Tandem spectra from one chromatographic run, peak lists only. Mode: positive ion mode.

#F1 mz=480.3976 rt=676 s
mass       Rel. Int.
---------------------
88.1116    67
89.1149    34
167.9906   16
344.9460   2
372.9787   2
445.2476   4
463.4026   2
480.3946   100

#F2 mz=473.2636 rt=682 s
mass       Rel. Int.
---------------------
59.0624    12
88.1123    5
102.1282   1
195.0478   1
226.9939   1
301.1375   3
357.1458   2
378.9216   1
386.2714   1
413.1313   1
413.2682   26
414.2719   3
415.2803   1
473.2644   100

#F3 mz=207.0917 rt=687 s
mass       Rel. Int.
---------------------
65.9253    12
80.9499    14
91.0513    8
105.0284   10
121.9744   14
123.0957   9
124.9390   26
148.1087   8
150.0242   33
151.0283   48
165.0789   9
165.1042   13
165.9649   100
207.0892   17

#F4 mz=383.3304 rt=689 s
mass       Rel. Int.
---------------------
301.1404   100
383.3307   83

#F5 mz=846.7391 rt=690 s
mass       Rel. Int.
---------------------
547.4724   39
549.4871   47
573.4871   56
575.5037   100
601.5169   11
661.5982   3
661.6246   4
786.6868   6
788.6096   6
811.7227   5
828.7449   3
829.7310   19
829.8397   5
829.8839   9

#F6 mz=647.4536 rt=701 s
mass       Rel. Int.
---------------------
301.1383   1
347.1784   1
441.2934   2
647.4612   100

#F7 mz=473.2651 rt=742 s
mass       Rel. Int.
---------------------
59.0623    13
88.1138    5
210.9955   1
269.0647   1
301.1443   4
357.1507   5
371.1614   1
378.9288   1
412.9090   1
412.9565   1
413.0724   1
413.2641   30
414.2679   5
473.2662   100

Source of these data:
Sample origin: Mus musculus
Study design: Tibialis anterior muscle from wild type mice and mdx/mTR mice, a model of muscular dystrophy, was profiled by metabolomics and shotgun lipidomics. The two genotype groups (6 mice each) are compared.
Genotype: wild type
Material: tibialis anterior skeletal muscle
Method: positive mode
Title: Metabolomics Workbench ST000753 - GNPS - Comparison of the metabolome and lipidome of wild type and mdx/mTR mice
Tags: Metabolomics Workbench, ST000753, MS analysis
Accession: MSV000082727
